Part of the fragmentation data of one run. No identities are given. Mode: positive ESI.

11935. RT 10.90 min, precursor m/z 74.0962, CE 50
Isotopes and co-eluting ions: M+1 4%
74.096 -- 100 | 46.065 -- 10

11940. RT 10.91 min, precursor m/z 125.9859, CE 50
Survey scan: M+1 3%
108.044 -- 100 | 106.889 -- 41 | 71.358 -- 37 | 66.788 -- 40 | 47.330 -- 36

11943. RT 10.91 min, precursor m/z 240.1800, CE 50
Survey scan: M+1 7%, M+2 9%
177.199 -- 100 | 94.891 -- 93 | 76.402 -- 91 | 55.386 -- 83 | 55.344 -- 85

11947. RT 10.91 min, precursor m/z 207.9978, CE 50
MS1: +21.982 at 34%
93.781 -- 100 | 84.411 -- 77 | 79.665 -- 76 | 73.770 -- 72

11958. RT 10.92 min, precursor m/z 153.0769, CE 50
135.067 -- 15 | 106.069 -- 18 | 88.058 -- 100 | 59.059 -- 7

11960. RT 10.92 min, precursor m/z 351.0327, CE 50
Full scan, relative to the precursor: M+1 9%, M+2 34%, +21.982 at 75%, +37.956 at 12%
329.148 -- 46 | 315.012 -- 83 | 224.755 -- 42 | 159.991 -- 92 | 157.974 -- 49 | 130.002 -- 44 | 116.984 -- 100 | 98.974 -- 52 | 83.028 -- 44

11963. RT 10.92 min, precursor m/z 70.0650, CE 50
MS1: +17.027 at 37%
70.065 -- 100 | 64.785 -- 13

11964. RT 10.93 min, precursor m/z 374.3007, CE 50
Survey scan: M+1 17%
205.593 -- 100 | 70.498 -- 95 | 66.256 -- 83

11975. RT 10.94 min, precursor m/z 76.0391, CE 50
53.125 -- 100

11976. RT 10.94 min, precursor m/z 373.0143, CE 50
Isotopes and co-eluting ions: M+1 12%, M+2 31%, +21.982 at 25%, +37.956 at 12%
248.026 -- 49 | 181.972 -- 100 | 93.832 -- 42 | 88.668 -- 42 | 74.719 -- 39

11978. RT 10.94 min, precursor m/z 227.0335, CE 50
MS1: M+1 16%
162.018 -- 49 | 156.785 -- 48 | 140.002 -- 100 | 98.834 -- 50 | 73.720 -- 48

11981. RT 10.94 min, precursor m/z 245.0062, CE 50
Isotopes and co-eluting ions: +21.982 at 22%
223.102 -- 68 | 159.991 -- 82 | 116.984 -- 100 | 80.066 -- 53 | 54.029 -- 62

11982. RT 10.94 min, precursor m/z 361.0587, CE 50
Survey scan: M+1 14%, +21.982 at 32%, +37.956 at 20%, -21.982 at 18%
214.006 -- 100 | 155.991 -- 26 | 146.969 -- 34 | 91.287 -- 26

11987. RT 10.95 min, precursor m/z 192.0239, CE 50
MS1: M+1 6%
192.024 -- 100 | 149.970 -- 76 | 107.478 -- 64 | 106.173 -- 62 | 87.843 -- 59 | 62.982 -- 80 | 61.245 -- 65

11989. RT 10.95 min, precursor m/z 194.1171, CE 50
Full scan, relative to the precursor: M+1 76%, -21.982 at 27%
194.117 -- 50 | 135.044 -- 100 | 107.049 -- 15 | 58.065 -- 33

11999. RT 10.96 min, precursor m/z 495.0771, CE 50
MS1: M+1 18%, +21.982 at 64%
345.733 -- 63 | 323.903 -- 58 | 258.029 -- 86 | 240.020 -- 92 | 84.045 -- 100 | 67.935 -- 50 | 53.916 -- 51

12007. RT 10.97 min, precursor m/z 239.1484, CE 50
131.118 -- 91 | 89.060 -- 100 | 70.065 -- 65 | 51.073 -- 51

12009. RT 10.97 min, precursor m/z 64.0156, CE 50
61.812 -- 100 | 50.096 -- 82 | 42.481 -- 90 | 41.252 -- 93

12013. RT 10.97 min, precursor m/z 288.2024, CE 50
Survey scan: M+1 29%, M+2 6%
288.205 -- 63 | 175.120 -- 62 | 130.133 -- 57 | 70.065 -- 100 | 69.007 -- 57 | 59.941 -- 53

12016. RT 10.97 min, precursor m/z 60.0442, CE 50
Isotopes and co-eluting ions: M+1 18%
60.044 -- 100 | 58.260 -- 1 | 43.018 -- 36 | 42.034 -- 2 | 41.013 -- 1

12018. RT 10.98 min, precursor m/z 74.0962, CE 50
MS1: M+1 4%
74.096 -- 100 | 46.065 -- 11

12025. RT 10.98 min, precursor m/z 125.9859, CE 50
108.044 -- 100 | 59.996 -- 41 | 43.007 -- 34

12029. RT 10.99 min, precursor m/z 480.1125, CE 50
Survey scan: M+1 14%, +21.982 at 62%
341.750 -- 100 | 308.231 -- 88 | 64.903 -- 83 | 60.921 -- 75

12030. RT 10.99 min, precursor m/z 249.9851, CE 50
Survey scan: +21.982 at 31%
220.601 -- 82 | 169.273 -- 79 | 134.060 -- 100 | 127.573 -- 77 | 121.633 -- 93 | 66.344 -- 79 | 50.654 -- 92

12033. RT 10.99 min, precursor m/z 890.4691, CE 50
846.607 -- 81 | 844.576 -- 97 | 814.320 -- 97 | 809.161 -- 84 | 722.296 -- 89 | 678.176 -- 94 | 668.390 -- 100 | 661.570 -- 83 | 653.583 -- 89 | 575.388 -- 96 | 570.193 -- 89 | 567.595 -- 87 | 529.350 -- 86 | 526.613 -- 82 | 513.249 -- 95 | 510.404 -- 96 | 459.059 -- 84

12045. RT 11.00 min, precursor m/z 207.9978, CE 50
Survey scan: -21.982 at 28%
191.887 -- 77 | 189.112 -- 99 | 185.881 -- 79 | 179.111 -- 63 | 165.099 -- 87 | 162.971 -- 73 | 137.887 -- 68 | 137.850 -- 83 | 107.897 -- 74 | 102.119 -- 83 | 91.066 -- 77 | 90.008 -- 79 | 86.987 -- 89 | 64.951 -- 75 | 64.065 -- 93 | 60.031 -- 71 | 59.023 -- 100 | 52.966 -- 87 | 49.930 -- 77 | 46.974 -- 80 | 46.898 -- 81

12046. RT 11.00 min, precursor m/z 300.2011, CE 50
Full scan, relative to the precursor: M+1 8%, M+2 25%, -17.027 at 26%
196.973 -- 90 | 150.892 -- 100 | 123.146 -- 88 | 68.259 -- 86 | 57.281 -- 89

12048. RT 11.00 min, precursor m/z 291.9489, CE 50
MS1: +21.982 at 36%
149.245 -- 100 | 105.333 -- 99

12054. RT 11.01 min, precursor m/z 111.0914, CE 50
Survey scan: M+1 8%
111.092 -- 100 | 70.065 -- 21

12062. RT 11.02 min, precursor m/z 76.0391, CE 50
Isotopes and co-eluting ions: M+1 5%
76.039 -- 100 | 48.073 -- 66 | 46.444 -- 66 | 46.427 -- 65

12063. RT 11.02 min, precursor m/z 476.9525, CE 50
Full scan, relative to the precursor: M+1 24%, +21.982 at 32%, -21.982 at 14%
168.393 -- 33 | 84.044 -- 100 | 53.009 -- 39

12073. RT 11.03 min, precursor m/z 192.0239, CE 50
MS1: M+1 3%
192.023 -- 100 | 96.358 -- 78 | 46.430 -- 64 | 44.469 -- 60

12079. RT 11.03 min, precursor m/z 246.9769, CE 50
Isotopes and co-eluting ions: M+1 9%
188.472 -- 49 | 181.093 -- 42 | 151.255 -- 48 | 128.987 -- 100 | 101.536 -- 53 | 69.222 -- 42

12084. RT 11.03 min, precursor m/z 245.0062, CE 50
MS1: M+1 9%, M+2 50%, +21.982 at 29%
233.171 -- 99 | 174.076 -- 100 | 145.357 -- 90 | 96.581 -- 88 | 69.127 -- 98 | 55.123 -- 86

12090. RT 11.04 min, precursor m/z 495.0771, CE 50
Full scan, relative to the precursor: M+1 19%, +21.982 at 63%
448.929 -- 56 | 258.030 -- 100 | 240.020 -- 78 | 148.061 -- 61 | 102.055 -- 55 | 84.045 -- 81 | 73.880 -- 57

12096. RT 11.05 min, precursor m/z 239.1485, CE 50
152.038 -- 37 | 131.118 -- 71 | 89.060 -- 100 | 88.075 -- 37 | 84.891 -- 34 | 70.065 -- 37 | 67.891 -- 39

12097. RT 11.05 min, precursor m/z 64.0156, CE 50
61.356 -- 76 | 60.076 -- 63 | 59.825 -- 75 | 58.853 -- 71 | 56.635 -- 100 | 56.417 -- 70 | 56.086 -- 61 | 54.904 -- 71 | 54.409 -- 73 | 51.833 -- 73 | 47.998 -- 69 | 46.989 -- 70 | 46.613 -- 82 | 45.865 -- 76 | 44.206 -- 82 | 44.015 -- 72 | 43.764 -- 91 | 42.977 -- 76 | 42.494 -- 79 | 42.105 -- 68 | 41.939 -- 64 | 41.530 -- 68 | 41.471 -- 78 | 40.681 -- 70

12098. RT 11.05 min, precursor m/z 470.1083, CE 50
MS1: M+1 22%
264.068 -- 100 | 196.657 -- 82 | 142.738 -- 83 | 102.215 -- 98 | 78.436 -- 72 | 65.607 -- 81 | 51.075 -- 72

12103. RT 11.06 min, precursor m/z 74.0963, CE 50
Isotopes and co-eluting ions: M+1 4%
74.096 -- 100 | 46.065 -- 11

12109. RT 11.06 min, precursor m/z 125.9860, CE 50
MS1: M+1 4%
108.045 -- 100 | 90.872 -- 45 | 85.081 -- 49 | 75.980 -- 46 | 62.987 -- 49

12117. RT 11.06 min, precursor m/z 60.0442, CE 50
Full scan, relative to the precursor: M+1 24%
60.044 -- 100 | 43.018 -- 33 | 42.034 -- 3

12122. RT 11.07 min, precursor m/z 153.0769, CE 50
135.067 -- 11 | 132.854 -- 8 | 132.029 -- 8 | 106.068 -- 12 | 88.058 -- 100

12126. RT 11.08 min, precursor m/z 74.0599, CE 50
74.060 -- 8 | 46.065 -- 100

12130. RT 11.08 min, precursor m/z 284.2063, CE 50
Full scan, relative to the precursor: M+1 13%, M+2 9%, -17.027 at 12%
271.029 -- 90 | 261.239 -- 100 | 104.431 -- 92 | 57.722 -- 92

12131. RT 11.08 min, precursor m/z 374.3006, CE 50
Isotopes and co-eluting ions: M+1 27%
370.508 -- 100 | 333.059 -- 86 | 220.012 -- 88 | 140.492 -- 84 | 138.200 -- 86 | 114.524 -- 95 | 83.127 -- 82 | 69.285 -- 86 | 51.429 -- 94

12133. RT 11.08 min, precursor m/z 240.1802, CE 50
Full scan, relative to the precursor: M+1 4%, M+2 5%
189.113 -- 100 | 158.984 -- 87 | 89.461 -- 95 | 64.990 -- 97 | 64.818 -- 89

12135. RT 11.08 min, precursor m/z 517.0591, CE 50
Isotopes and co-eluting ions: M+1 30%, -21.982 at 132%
279.050 -- 84 | 258.817 -- 92 | 181.457 -- 100 | 87.930 -- 87

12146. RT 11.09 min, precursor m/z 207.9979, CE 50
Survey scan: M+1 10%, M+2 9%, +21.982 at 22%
132.019 -- 89 | 88.023 -- 100

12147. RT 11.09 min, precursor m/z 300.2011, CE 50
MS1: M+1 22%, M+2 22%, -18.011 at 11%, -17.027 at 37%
274.122 -- 100 | 193.828 -- 99 | 170.506 -- 96 | 117.581 -- 95 | 106.516 -- 96 | 59.464 -- 95 | 51.273 -- 90

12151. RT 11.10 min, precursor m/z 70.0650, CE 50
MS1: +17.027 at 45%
70.065 -- 100 | 53.674 -- 12

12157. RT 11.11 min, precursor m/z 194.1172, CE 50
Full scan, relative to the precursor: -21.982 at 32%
194.118 -- 73 | 135.044 -- 100 | 107.049 -- 24 | 105.920 -- 13 | 58.065 -- 46

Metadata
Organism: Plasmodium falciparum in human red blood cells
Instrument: Thermo Orbitrap Exploris 240
Treatment: vehicle (DMSO)
Material: red blood cells
Time: 8 h
Strain: PfD7-GFP
Health: infected
Sample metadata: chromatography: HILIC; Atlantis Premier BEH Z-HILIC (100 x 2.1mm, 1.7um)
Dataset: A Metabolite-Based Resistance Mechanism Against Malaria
